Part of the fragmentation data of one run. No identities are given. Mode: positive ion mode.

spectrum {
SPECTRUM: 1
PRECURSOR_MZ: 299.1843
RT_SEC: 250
299.1840 (rel. 999)
283.1835 (rel. 53)
258.0443 (rel. 38)
254.8968 (rel. 82)
253.1697 (rel. 48)
245.9115 (rel. 40)
235.0178 (rel. 38)
220.9912 (rel. 46)
216.9561 (rel. 48)
215.0425 (rel. 53)
205.0032 (rel. 63)
177.1146 (rel. 51)
139.0738 (rel. 57)
133.0144 (rel. 59)
}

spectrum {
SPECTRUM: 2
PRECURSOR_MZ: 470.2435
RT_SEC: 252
410.0616 (rel. 164)
355.9418 (rel. 152)
342.1309 (rel. 164)
337.9761 (rel. 205)
258.2312 (rel. 169)
257.2229 (rel. 999)
213.9846 (rel. 216)
199.0194 (rel. 438)
177.1615 (rel. 169)
159.0286 (rel. 123)
150.9669 (rel. 169)
149.1207 (rel. 146)
141.0164 (rel. 625)
107.0855 (rel. 129)
}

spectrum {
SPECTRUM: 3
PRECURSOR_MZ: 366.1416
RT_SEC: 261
366.1385 (rel. 999)
343.0136 (rel. 215)
307.1504 (rel. 230)
243.1054 (rel. 131)
175.0222 (rel. 246)
157.0629 (rel. 154)
154.9451 (rel. 177)
142.0974 (rel. 230)
99.0770 (rel. 161)
}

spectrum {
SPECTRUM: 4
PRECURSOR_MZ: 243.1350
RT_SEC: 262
243.1346 (rel. 999)
233.9446 (rel. 82)
226.1719 (rel. 82)
222.0878 (rel. 70)
148.9772 (rel. 67)
105.0289 (rel. 53)
}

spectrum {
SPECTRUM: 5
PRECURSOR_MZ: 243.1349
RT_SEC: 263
243.1352 (rel. 999)
238.9315 (rel. 115)
221.0310 (rel. 102)
209.9961 (rel. 78)
186.0626 (rel. 74)
176.9678 (rel. 87)
83.0788 (rel. 56)
}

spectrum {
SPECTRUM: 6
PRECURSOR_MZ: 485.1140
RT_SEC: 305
485.1125 (rel. 999)
482.3134 (rel. 60)
465.3512 (rel. 48)
411.1294 (rel. 68)
373.1055 (rel. 43)
358.1243 (rel. 48)
353.2894 (rel. 60)
337.0434 (rel. 56)
313.1353 (rel. 50)
301.0526 (rel. 60)
300.0585 (rel. 66)
258.9482 (rel. 46)
255.1120 (rel. 48)
225.0542 (rel. 60)
}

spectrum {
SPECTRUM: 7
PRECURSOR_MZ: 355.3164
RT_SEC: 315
332.3054 (rel. 104)
331.3022 (rel. 999)
329.3922 (rel. 90)
319.2462 (rel. 71)
314.2906 (rel. 104)
313.2939 (rel. 257)
293.9607 (rel. 68)
141.1055 (rel. 93)
132.0849 (rel. 65)
125.1282 (rel. 68)
121.0526 (rel. 90)
117.0687 (rel. 90)
95.0118 (rel. 79)
81.0129 (rel. 90)
}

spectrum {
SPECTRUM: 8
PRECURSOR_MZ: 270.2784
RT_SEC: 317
270.2799 (rel. 999)
251.1683 (rel. 91)
248.0309 (rel. 72)
246.9592 (rel. 144)
232.1022 (rel. 70)
212.9947 (rel. 63)
208.1342 (rel. 65)
203.0404 (rel. 68)
156.0420 (rel. 70)
129.0722 (rel. 65)
114.9731 (rel. 63)
83.0818 (rel. 72)
83.0163 (rel. 102)
80.9426 (rel. 107)
}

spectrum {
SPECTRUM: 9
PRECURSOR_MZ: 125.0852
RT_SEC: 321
115.9602 (rel. 999)
}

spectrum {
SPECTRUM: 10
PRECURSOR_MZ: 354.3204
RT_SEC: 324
354.3205 (rel. 400)
352.2672 (rel. 128)
334.1257 (rel. 72)
332.3092 (rel. 183)
331.3043 (rel. 999)
295.1802 (rel. 72)
285.2672 (rel. 72)
182.1466 (rel. 105)
164.9162 (rel. 102)
153.1614 (rel. 92)
147.0799 (rel. 118)
99.0563 (rel. 144)
93.0362 (rel. 124)
79.0160 (rel. 79)
}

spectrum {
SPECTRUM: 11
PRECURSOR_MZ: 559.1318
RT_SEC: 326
559.1316 (rel. 999)
557.1606 (rel. 17)
447.2812 (rel. 18)
373.1016 (rel. 58)
372.0974 (rel. 20)
371.0997 (rel. 20)
358.0714 (rel. 22)
357.0740 (rel. 23)
356.0715 (rel. 18)
301.0568 (rel. 20)
300.0647 (rel. 18)
299.0644 (rel. 17)
225.0664 (rel. 18)
223.0598 (rel. 41)
}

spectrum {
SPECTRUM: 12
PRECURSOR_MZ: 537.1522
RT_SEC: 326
373.1022 (rel. 452)
372.1004 (rel. 201)
371.1004 (rel. 999)
357.0728 (rel. 261)
356.0669 (rel. 390)
355.0690 (rel. 515)
299.0624 (rel. 292)
286.0091 (rel. 135)
285.0080 (rel. 547)
250.9651 (rel. 116)
225.0435 (rel. 283)
224.0618 (rel. 258)
223.0638 (rel. 355)
207.0291 (rel. 110)
}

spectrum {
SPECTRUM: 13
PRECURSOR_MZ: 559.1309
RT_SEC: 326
559.1328 (rel. 999)
458.0365 (rel. 23)
375.0801 (rel. 23)
374.0997 (rel. 47)
373.0980 (rel. 132)
372.1093 (rel. 28)
371.0988 (rel. 33)
360.9733 (rel. 27)
357.0703 (rel. 56)
301.2036 (rel. 21)
301.0627 (rel. 39)
299.0631 (rel. 21)
224.0616 (rel. 23)
223.0649 (rel. 76)
}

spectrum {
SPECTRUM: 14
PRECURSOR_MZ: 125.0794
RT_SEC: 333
125.0793 (rel. 999)
115.9598 (rel. 409)
}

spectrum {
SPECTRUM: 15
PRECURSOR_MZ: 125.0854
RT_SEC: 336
116.9692 (rel. 301)
115.9622 (rel. 999)
104.8888 (rel. 313)
}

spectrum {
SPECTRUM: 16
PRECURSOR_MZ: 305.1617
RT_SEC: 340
305.1584 (rel. 999)
283.8979 (rel. 66)
282.9026 (rel. 82)
281.1054 (rel. 53)
280.9001 (rel. 112)
266.8810 (rel. 69)
244.8796 (rel. 56)
236.8946 (rel. 85)
222.9679 (rel. 79)
209.8823 (rel. 118)
190.9037 (rel. 89)
168.1355 (rel. 69)
111.1164 (rel. 72)
100.1164 (rel. 56)
}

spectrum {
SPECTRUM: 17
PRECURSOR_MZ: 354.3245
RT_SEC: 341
333.3050 (rel. 58)
332.3026 (rel. 226)
331.3010 (rel. 999)
313.2928 (rel. 284)
295.2818 (rel. 60)
207.0156 (rel. 64)
148.0781 (rel. 60)
147.0789 (rel. 105)
131.0832 (rel. 154)
117.0689 (rel. 122)
99.0543 (rel. 77)
97.0959 (rel. 81)
76.9989 (rel. 56)
75.0185 (rel. 87)
}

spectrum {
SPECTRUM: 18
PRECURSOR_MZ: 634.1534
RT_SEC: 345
634.1485 (rel. 999)
475.1842 (rel. 32)
374.1007 (rel. 122)
373.1043 (rel. 116)
372.1023 (rel. 45)
371.1042 (rel. 55)
358.0689 (rel. 89)
357.0688 (rel. 115)
356.0664 (rel. 30)
355.0572 (rel. 31)
285.0097 (rel. 42)
225.0601 (rel. 70)
224.0594 (rel. 32)
223.0653 (rel. 69)
}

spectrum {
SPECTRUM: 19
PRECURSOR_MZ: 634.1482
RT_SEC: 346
634.1492 (rel. 999)
477.0562 (rel. 60)
432.0962 (rel. 70)
375.0968 (rel. 100)
374.1085 (rel. 70)
373.1036 (rel. 102)
372.1086 (rel. 179)
371.1039 (rel. 64)
358.0625 (rel. 68)
357.0652 (rel. 147)
355.0726 (rel. 83)
301.0602 (rel. 85)
299.0610 (rel. 85)
285.0094 (rel. 94)
}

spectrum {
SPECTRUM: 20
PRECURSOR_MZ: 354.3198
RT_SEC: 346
354.3187 (rel. 465)
350.3102 (rel. 95)
349.3108 (rel. 102)
332.3076 (rel. 100)
331.3021 (rel. 999)
315.1943 (rel. 77)
313.2892 (rel. 267)
205.1650 (rel. 77)
176.0689 (rel. 77)
147.0849 (rel. 160)
131.0844 (rel. 217)
117.0688 (rel. 205)
99.0775 (rel. 75)
95.0112 (rel. 125)
}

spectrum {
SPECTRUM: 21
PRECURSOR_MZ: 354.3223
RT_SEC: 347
354.3170 (rel. 390)
349.3132 (rel. 95)
332.7308 (rel. 45)
332.3077 (rel. 76)
331.3033 (rel. 999)
318.3249 (rel. 49)
313.2912 (rel. 174)
194.0923 (rel. 43)
147.0860 (rel. 70)
146.1077 (rel. 49)
129.0718 (rel. 40)
118.0729 (rel. 52)
113.0781 (rel. 53)
103.0518 (rel. 52)
}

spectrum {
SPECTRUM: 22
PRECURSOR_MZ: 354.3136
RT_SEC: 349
354.3189 (rel. 809)
349.3106 (rel. 112)
333.3129 (rel. 71)
332.3077 (rel. 208)
331.3041 (rel. 999)
313.2869 (rel. 325)
295.2878 (rel. 58)
131.0858 (rel. 211)
129.0673 (rel. 54)
117.0677 (rel. 91)
107.0546 (rel. 56)
101.0371 (rel. 51)
76.9955 (rel. 69)
75.0196 (rel. 96)
}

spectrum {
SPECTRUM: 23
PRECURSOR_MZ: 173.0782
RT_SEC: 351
173.0769 (rel. 999)
133.9275 (rel. 175)
}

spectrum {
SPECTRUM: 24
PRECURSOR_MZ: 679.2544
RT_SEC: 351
641.4203 (rel. 65)
515.4196 (rel. 120)
511.1667 (rel. 73)
460.4507 (rel. 91)
452.1527 (rel. 85)
367.1458 (rel. 65)
366.1399 (rel. 297)
365.1382 (rel. 999)
354.2744 (rel. 71)
338.1055 (rel. 247)
337.1084 (rel. 535)
239.1083 (rel. 65)
125.0563 (rel. 88)
84.0254 (rel. 65)
}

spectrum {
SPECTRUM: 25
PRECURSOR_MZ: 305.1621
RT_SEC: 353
305.1580 (rel. 999)
303.1367 (rel. 84)
299.9192 (rel. 74)
288.1199 (rel. 47)
281.9039 (rel. 82)
272.0771 (rel. 47)
267.0172 (rel. 45)
262.8752 (rel. 59)
252.9027 (rel. 76)
236.9096 (rel. 49)
234.8961 (rel. 106)
151.9410 (rel. 31)
}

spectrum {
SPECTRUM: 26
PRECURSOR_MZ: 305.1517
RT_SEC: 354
303.1446 (rel. 259)
283.0797 (rel. 247)
280.8998 (rel. 999)
262.8946 (rel. 197)
254.9002 (rel. 333)
229.0413 (rel. 296)
168.0055 (rel. 345)
167.9722 (rel. 308)
124.9550 (rel. 247)
80.9428 (rel. 333)
}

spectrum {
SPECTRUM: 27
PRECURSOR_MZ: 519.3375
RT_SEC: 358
517.3284 (rel. 107)
482.2878 (rel. 98)
481.2887 (rel. 217)
460.3128 (rel. 614)
459.3008 (rel. 999)
444.0565 (rel. 113)
404.2386 (rel. 119)
403.2444 (rel. 417)
390.7297 (rel. 98)
348.1750 (rel. 469)
347.1759 (rel. 909)
292.1137 (rel. 261)
291.1103 (rel. 235)
235.0542 (rel. 229)
}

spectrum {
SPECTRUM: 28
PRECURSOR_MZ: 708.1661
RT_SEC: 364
708.1686 (rel. 999)
447.1183 (rel. 108)
432.0890 (rel. 104)
374.0935 (rel. 83)
373.0975 (rel. 96)
372.1064 (rel. 93)
367.1461 (rel. 76)
366.1306 (rel. 119)
365.1398 (rel. 102)
359.0668 (rel. 89)
358.0737 (rel. 85)
356.0737 (rel. 89)
299.0823 (rel. 110)
223.0674 (rel. 74)
}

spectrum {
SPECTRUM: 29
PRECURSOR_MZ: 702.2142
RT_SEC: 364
446.1198 (rel. 245)
445.1218 (rel. 523)
430.0912 (rel. 258)
429.0907 (rel. 393)
373.1016 (rel. 284)
372.1042 (rel. 430)
371.1009 (rel. 999)
359.0273 (rel. 182)
356.0716 (rel. 257)
355.0710 (rel. 752)
299.0631 (rel. 316)
297.0830 (rel. 371)
224.0630 (rel. 201)
223.0649 (rel. 332)
}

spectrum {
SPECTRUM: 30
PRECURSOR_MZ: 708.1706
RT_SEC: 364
708.1671 (rel. 999)
447.1174 (rel. 102)
374.1005 (rel. 108)
373.1046 (rel. 125)
372.1065 (rel. 77)
365.1324 (rel. 57)
358.0688 (rel. 65)
357.0668 (rel. 67)
300.0557 (rel. 55)
299.0598 (rel. 125)
298.0835 (rel. 55)
226.0453 (rel. 59)
225.0589 (rel. 54)
223.0620 (rel. 56)
}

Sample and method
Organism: Homo sapiens
Acquired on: maXis
Material: urine
Clinical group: healthy
Study: DrugMetabolism
MassIVE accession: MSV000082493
